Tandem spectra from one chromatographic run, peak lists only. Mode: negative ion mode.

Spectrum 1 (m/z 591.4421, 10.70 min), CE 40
m/z|I
105.033|55
112.984|94
114.990|18
133.028|313
134.038|17
160.017|26
175.041|20
177.019|41
248.964|29
250.968|25
300.996|56
318.955|13
576.419|174
591.443|999

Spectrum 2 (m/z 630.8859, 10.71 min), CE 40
m/z|I
139.821|269
280.090|237
298.144|253
300.973|999
301.016|528

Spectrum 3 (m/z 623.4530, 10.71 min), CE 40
m/z|I
63.057|205
73.036|164
127.001|187
300.980|999

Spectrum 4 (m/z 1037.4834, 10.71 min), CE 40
m/z|I
215.017|999
279.857|91
301.003|222
628.459|80

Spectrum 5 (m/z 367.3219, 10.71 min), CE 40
m/z|I
76.884|46
114.068|50
214.978|116
215.013|246
215.050|81
247.822|56
300.996|114
349.312|122
367.320|999

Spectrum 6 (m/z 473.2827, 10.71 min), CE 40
m/z|I
205.159|131
267.116|28
301.006|10
407.975|6
457.252|65
473.283|999

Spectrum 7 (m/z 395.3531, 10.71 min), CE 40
m/z|I
102.949|63
146.940|71
174.957|19
190.930|70
290.071|17
300.971|70
301.015|60
316.385|18
327.297|19
347.335|16
349.348|254
351.327|17
377.352|29
395.354|999

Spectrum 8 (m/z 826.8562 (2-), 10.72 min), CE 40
m/z|I
153.582|43
168.041|48
263.516|42
277.216|145
278.220|86
279.233|797
280.236|156
281.245|75
300.970|160
301.014|126
710.369|57
710.490|67
766.537|999
1306.780|46

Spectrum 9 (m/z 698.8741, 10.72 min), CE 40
m/z|I
54.461|76
62.446|182
68.616|72
75.181|77
180.837|92
190.010|85
213.547|589
213.574|999
219.678|90
275.524|86
277.451|87
300.998|444

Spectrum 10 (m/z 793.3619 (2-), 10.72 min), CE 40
m/z|I
112.984|974
113.161|153
215.428|844
215.454|999
248.962|304
279.234|325
280.236|323
300.978|393
301.011|213
316.946|421
342.757|187
384.934|238
452.927|291
541.760|174

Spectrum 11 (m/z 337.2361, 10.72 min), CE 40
m/z|I
78.983|58
96.960|195
132.979|145
200.968|75
208.770|60
269.248|999
301.004|353

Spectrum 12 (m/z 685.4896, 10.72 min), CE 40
m/z|I
90.006|156
90.128|172
132.084|160
194.881|197
300.999|999

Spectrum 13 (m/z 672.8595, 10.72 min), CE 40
m/z|I
62.478|359
78.367|330
137.753|519
163.317|336
163.374|336
181.189|345
221.603|360
221.627|861
221.648|579
276.710|405
301.000|999

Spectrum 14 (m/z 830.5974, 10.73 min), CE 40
m/z|I
74.957|200
130.883|234
174.106|211
196.220|220
281.252|514
301.004|999

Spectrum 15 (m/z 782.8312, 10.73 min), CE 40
m/z|I
173.184|147
217.891|999
300.023|152
300.995|339
693.824|157

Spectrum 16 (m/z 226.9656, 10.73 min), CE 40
m/z|I
86.988|39
86.994|113
92.995|43
102.989|129
114.989|143
130.983|919
142.993|131
158.978|999
163.000|88
178.994|91
181.073|45
187.002|60
206.991|104
210.976|64

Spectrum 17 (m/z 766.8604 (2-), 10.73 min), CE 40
m/z|I
113.200|43
169.043|41
187.730|42
277.218|94
278.221|132
279.233|999
280.237|187
281.241|69
300.980|314
516.489|48
522.575|43
710.151|67
712.512|47
827.790|55

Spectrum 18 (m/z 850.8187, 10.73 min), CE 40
m/z|I
197.778|257
225.866|283
242.281|272
285.812|283
300.995|999
301.063|299
318.075|237
397.338|279
491.302|281
525.500|327

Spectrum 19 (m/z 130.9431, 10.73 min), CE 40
m/z|I
50.978|751
54.733|751
62.358|906
67.995|999

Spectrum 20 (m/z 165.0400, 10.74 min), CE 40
m/z|I
74.990|65
91.021|33
93.000|24
136.932|29
149.009|999
165.040|304

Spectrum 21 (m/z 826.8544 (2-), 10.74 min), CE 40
m/z|I
123.711|51
213.372|431
213.398|433
277.217|141
278.220|101
279.233|884
280.237|224
281.246|71
300.972|151
301.016|93
337.080|53
766.536|999
1220.060|54
1311.908|52

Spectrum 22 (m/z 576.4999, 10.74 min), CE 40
m/z|I
74.989|120
75.018|124
133.028|778
251.076|163
265.221|378
279.237|416
300.993|999
320.263|198
322.280|402
334.279|400
339.753|130
401.277|170
561.396|240

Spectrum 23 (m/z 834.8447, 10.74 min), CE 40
m/z|I
78.958|999
84.904|39
96.968|198
152.995|330
213.993|642
223.004|62
241.011|422
242.017|92
255.233|561
256.236|298
279.233|544
280.236|321
301.002|146
391.227|45

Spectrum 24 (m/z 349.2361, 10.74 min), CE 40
m/z|I
268.985|39
281.249|999
300.979|122
328.994|28
349.236|649

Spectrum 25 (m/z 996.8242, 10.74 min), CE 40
m/z|I
159.028|292
300.970|891
301.013|999
709.977|617
725.325|227
879.317|248

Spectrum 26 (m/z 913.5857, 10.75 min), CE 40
m/z|I
73.054|134
257.159|550
300.991|999
359.409|141
710.035|281

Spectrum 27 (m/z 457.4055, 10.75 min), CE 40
m/z|I
52.082|28
54.010|28
100.934|51
114.087|32
115.920|337
138.032|34
172.956|32
195.054|34
300.979|176
301.022|59
334.008|30
429.344|126
448.706|38
457.405|999

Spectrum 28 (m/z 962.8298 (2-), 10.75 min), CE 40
m/z|I
133.363|136
158.723|134
187.084|144
244.550|156
300.998|999
317.599|154
397.907|162
606.500|146
710.799|361
1224.133|186

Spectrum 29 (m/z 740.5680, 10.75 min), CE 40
m/z|I
59.013|88
78.958|369
96.970|53
152.995|333
222.877|55
279.200|43
279.233|999
280.238|329
281.248|757
300.997|165
475.299|46
587.040|51
710.741|72

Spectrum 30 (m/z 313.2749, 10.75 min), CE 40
m/z|I
74.990|96
91.021|402
93.001|28
165.006|12
171.037|12
176.962|11
263.241|14
264.990|28
265.257|28
267.240|19
267.269|561
297.051|21
300.993|87
313.275|999

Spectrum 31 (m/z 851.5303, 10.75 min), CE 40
m/z|I
78.958|655
119.884|453
142.097|384
193.177|341
241.015|509
281.253|566
300.970|999
301.011|815

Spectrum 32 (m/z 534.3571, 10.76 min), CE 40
m/z|I
78.958|181
224.070|79
300.976|152
301.018|78
309.280|999
317.291|35
345.061|35
454.766|40
534.358|626

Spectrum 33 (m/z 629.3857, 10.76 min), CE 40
m/z|I
165.091|460
223.283|74
248.891|82
300.995|999
353.841|85
392.341|82
397.240|475

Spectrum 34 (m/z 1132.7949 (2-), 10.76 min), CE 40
m/z|I
193.886|177
300.985|999
471.323|206
544.013|174
711.073|374
1799.658|213

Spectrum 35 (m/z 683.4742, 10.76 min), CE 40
m/z|I
62.207|124
62.625|172
62.628|271
80.790|129
93.231|142
97.160|140
104.255|131
138.634|134
228.234|136
300.972|999
301.016|534

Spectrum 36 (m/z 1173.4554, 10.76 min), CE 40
m/z|I
205.987|227
258.717|189
300.974|999
301.017|369
710.904|374
742.990|228
1060.714|240

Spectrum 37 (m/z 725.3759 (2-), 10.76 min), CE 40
m/z|I
110.037|110
112.985|999
221.613|209
221.636|228
248.960|306
300.975|248
301.020|138
316.947|460
384.934|247
408.772|120
445.033|136
483.687|118
1302.072|119
1415.664|126

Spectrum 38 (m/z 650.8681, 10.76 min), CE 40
m/z|I
130.999|127
174.958|165
300.987|999
313.764|117
433.735|118
486.995|139

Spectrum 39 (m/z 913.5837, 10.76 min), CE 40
m/z|I
75.885|139
160.816|142
167.988|163
257.159|523
300.990|999
711.783|215
852.630|188
904.037|182

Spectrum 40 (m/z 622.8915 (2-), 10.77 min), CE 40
m/z|I
114.505|121
162.467|104
216.211|999
228.777|113
269.453|117
279.233|155
300.986|237
386.590|112
456.105|109
545.320|108
576.501|917
631.103|105

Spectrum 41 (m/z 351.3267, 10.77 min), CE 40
m/z|I
199.817|34
283.267|67
290.989|50
300.990|234
305.287|36
351.328|999

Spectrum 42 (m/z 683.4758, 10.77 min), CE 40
m/z|I
59.782|240
62.404|285
74.260|270
201.505|299
221.620|508
221.642|623
300.466|279
301.003|999

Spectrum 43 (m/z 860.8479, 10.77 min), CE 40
m/z|I
63.949|424
125.060|444
301.001|999
646.951|605
829.450|502

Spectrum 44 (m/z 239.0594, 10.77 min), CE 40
m/z|I
74.990|56
91.021|71
102.956|227
112.985|21
149.009|27
206.997|24
222.993|30
223.005|42
223.028|999
239.063|27

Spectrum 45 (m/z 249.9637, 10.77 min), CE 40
m/z|I
112.984|999
113.988|930
167.063|31
178.157|31
181.978|55
215.821|125
215.848|174
246.166|32

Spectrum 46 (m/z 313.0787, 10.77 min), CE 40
m/z|I
74.990|254
89.108|25
91.021|953
93.001|89
215.072|363
244.986|35
252.993|82
264.988|51
265.257|52
267.239|33
267.269|999
272.997|36
300.973|67
301.011|61

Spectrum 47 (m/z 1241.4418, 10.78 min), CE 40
m/z|I
91.016|108
109.144|102
290.216|107
300.997|999
586.140|113
644.480|102
703.339|107
710.349|238
871.989|102
873.204|113
1006.016|138
1147.864|136

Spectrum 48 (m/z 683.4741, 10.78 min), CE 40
m/z|I
52.490|57
62.423|92
214.303|999
300.971|127
301.011|155
348.780|78

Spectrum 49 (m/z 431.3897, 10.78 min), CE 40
m/z|I
114.988|84
130.984|146
158.978|361
214.228|48
214.262|93
226.969|214
283.003|57
301.003|107
411.002|54
431.389|999

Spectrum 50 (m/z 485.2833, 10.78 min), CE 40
m/z|I
102.956|116
112.986|189
120.021|70
189.912|69
281.249|348
300.992|289
328.168|79
349.240|114
394.176|67
417.244|130
456.240|80
485.282|999

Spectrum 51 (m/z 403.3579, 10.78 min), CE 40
m/z|I
81.033|21
115.920|37
122.036|15
130.943|39
198.931|18
198.967|9
204.084|10
233.100|9
235.162|9
300.977|67
301.019|17
361.347|57
381.247|9
403.359|999

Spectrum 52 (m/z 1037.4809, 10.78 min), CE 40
m/z|I
78.959|171
129.143|113
158.959|130
166.218|110
300.983|999
313.883|119
378.723|132
710.833|263
833.533|361

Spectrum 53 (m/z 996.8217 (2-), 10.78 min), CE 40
m/z|I
217.693|107
225.303|113
300.992|999
315.020|125
326.519|113
342.983|113
502.218|115
710.092|154
710.211|228
907.530|115
1480.042|148

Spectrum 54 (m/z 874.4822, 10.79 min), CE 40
m/z|I
179.932|161
197.055|135
197.238|165
255.867|147
261.270|143
279.236|175
300.976|999
301.018|292
368.926|159
427.398|167
710.166|308
710.291|164

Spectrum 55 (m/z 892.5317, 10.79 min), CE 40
m/z|I
62.370|167
66.241|124
137.731|138
142.394|141
147.239|144
218.372|999
300.989|217
853.785|155

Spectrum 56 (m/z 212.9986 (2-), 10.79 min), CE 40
m/z|I
51.787|148
62.522|259
62.525|157
68.995|242
70.430|141
144.991|310
164.998|174
166.994|264
173.004|166
192.992|595
193.010|250
212.999|932
300.990|999
339.739|139

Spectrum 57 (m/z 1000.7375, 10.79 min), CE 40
m/z|I
78.958|178
96.969|36
152.996|41
279.181|24
279.233|999
279.269|31
300.972|74
301.015|42
710.204|26
892.929|20
914.188|21
1000.738|653

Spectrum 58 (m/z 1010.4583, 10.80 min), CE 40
m/z|I
139.954|122
143.090|133
284.940|160
301.001|999
474.330|150
513.854|169
710.040|346
738.516|235

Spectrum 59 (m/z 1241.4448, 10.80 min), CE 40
m/z|I
116.869|264
300.964|999
301.023|523
369.369|253
713.315|320
936.591|270

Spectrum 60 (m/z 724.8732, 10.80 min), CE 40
m/z|I
57.019|67
112.984|345
117.853|74
197.112|65
214.896|76
214.917|999
219.187|72
262.061|67
300.988|274
316.950|138
478.550|76

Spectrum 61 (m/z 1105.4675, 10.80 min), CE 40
m/z|I
300.969|999
301.013|944
352.681|190
593.122|180
714.008|525
819.207|200
833.536|333

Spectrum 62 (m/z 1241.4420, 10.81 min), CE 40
m/z|I
227.135|147
300.961|311
301.002|999
710.729|398
833.520|154
997.438|183

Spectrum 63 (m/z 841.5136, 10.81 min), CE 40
m/z|I
62.450|117
69.152|64
75.192|69
80.965|110
107.054|65
213.530|999
213.556|266
300.995|312

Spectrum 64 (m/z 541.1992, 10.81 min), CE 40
m/z|I
112.984|999
132.981|114
177.226|97
216.194|177
216.218|972
269.252|373
271.078|123
301.001|235
337.241|480

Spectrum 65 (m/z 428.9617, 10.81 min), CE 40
m/z|I
89.023|999
112.986|157
157.011|814
214.240|155
214.272|235
225.001|263
300.975|164
360.806|125

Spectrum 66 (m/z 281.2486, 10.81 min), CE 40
m/z|I
140.115|6
232.988|6
240.993|18
260.998|13
281.249|999

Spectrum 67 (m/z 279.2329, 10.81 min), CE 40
m/z|I
190.995|16
207.006|7
218.989|9
238.995|13
259.002|8
274.999|7
279.233|999

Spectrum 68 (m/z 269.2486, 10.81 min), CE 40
m/z|I
132.980|14
185.004|9
228.992|20
248.998|18
269.249|999

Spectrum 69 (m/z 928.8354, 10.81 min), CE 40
m/z|I
232.922|258
300.967|611
301.010|999
375.769|261
710.176|561

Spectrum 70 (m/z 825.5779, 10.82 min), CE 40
m/z|I
158.843|142
158.859|153
165.040|130
186.102|133
241.732|152
278.222|178
279.236|444
280.239|174
281.251|273
300.994|999
710.759|199
710.874|189
763.155|156

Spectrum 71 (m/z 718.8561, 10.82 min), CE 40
m/z|I
54.913|100
78.958|173
94.026|112
214.131|999
214.157|758
218.873|99
255.235|123
256.238|242
301.005|386

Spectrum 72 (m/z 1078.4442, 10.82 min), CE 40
m/z|I
87.089|176
108.990|185
155.823|210
162.827|198
219.127|188
222.265|212
300.942|428
300.998|999
411.279|211
447.146|207
738.517|356

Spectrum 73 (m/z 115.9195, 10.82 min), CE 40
m/z|I
55.888|79
62.372|102
75.978|69
99.925|219
115.920|999

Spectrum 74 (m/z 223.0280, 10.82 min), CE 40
m/z|I
74.990|83
93.000|21
112.986|5
116.996|6
149.009|77
182.989|6
202.996|7
206.997|35
223.028|999

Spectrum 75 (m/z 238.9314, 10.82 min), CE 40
m/z|I
74.990|55
91.021|69
102.956|336
112.986|30
149.009|34
207.000|21
222.993|31
223.028|999

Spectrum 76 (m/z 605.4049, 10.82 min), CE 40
m/z|I
133.030|219
160.017|172
175.041|344
181.000|79
193.854|86
216.162|432
216.189|270
289.888|84
300.974|184
301.009|137
513.359|115
531.381|139
605.409|999

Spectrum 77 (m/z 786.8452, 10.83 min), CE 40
m/z|I
267.225|163
300.997|999
340.344|177
464.651|143
684.561|165
711.178|311

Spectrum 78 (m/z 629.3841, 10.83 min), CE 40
m/z|I
165.093|999
193.900|245
272.900|266
300.996|870
397.244|886
525.554|240
546.490|263

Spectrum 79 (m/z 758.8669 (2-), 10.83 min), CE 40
m/z|I
112.562|194
143.199|209
181.472|165
225.636|183
237.296|174
300.978|999
306.606|184
464.545|206
709.979|200
710.101|439

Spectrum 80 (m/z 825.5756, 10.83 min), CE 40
m/z|I
66.030|53
180.073|68
214.177|82
214.198|999
279.237|276
280.238|81
281.252|151
300.986|264
426.428|60
452.430|60

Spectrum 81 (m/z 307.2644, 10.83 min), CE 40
m/z|I
102.956|999
112.985|136
170.944|85
238.936|35
300.978|73
307.265|770

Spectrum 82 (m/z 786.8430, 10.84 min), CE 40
m/z|I
71.029|155
98.101|180
290.058|174
300.995|999
304.823|172

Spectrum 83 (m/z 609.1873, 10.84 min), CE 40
m/z|I
62.467|427
72.861|238
104.800|235
107.826|237
137.330|250
300.974|999
301.016|480

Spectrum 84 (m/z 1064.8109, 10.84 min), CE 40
m/z|I
115.875|173
200.782|190
300.186|218
300.973|999
301.016|521
448.154|186
450.384|172
695.126|185
706.873|210
710.007|292
710.121|239

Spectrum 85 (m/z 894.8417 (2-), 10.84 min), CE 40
m/z|I
211.402|209
215.726|206
300.965|324
301.007|999
385.122|198
710.444|435
951.513|243
1334.763|197

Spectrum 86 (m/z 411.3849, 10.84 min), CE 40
m/z|I
177.219|30
206.900|79
274.887|63
275.929|34
280.113|31
290.852|32
300.968|60
301.011|119
318.808|36
365.378|352
411.386|999

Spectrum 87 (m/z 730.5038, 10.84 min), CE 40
m/z|I
78.958|121
83.043|55
152.996|174
181.884|56
213.868|999
214.901|54
255.233|364
300.994|280
730.506|132

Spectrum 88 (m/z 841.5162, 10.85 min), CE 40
m/z|I
80.965|355
125.027|136
158.877|143
182.090|146
208.094|154
225.009|134
226.241|179
300.980|999
353.027|134
599.674|137
709.964|215

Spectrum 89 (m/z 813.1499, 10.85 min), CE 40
m/z|I
169.988|156
300.999|999
303.046|175
407.294|152
435.850|219
694.965|168

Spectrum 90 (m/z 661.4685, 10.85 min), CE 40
m/z|I
74.020|241
175.042|275
268.841|260
297.246|313
300.948|340
301.010|819
608.709|322
661.475|999

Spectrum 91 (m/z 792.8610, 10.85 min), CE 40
m/z|I
67.055|106
112.985|155
198.237|115
248.962|179
273.303|132
300.986|999
710.099|159
710.223|244

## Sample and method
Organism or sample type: Triticum aestivum
Mass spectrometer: Thermo Q Exactive HF-X Orbitrap
Preparation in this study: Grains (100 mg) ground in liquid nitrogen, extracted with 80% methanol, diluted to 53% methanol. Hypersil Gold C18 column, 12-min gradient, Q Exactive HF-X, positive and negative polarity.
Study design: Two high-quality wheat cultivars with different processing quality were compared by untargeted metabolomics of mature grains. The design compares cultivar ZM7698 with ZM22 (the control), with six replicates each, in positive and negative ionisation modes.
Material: grain
Strain: Zhengmai 7698
Extract: 80% methanol
Method: negative polarity, C18
Data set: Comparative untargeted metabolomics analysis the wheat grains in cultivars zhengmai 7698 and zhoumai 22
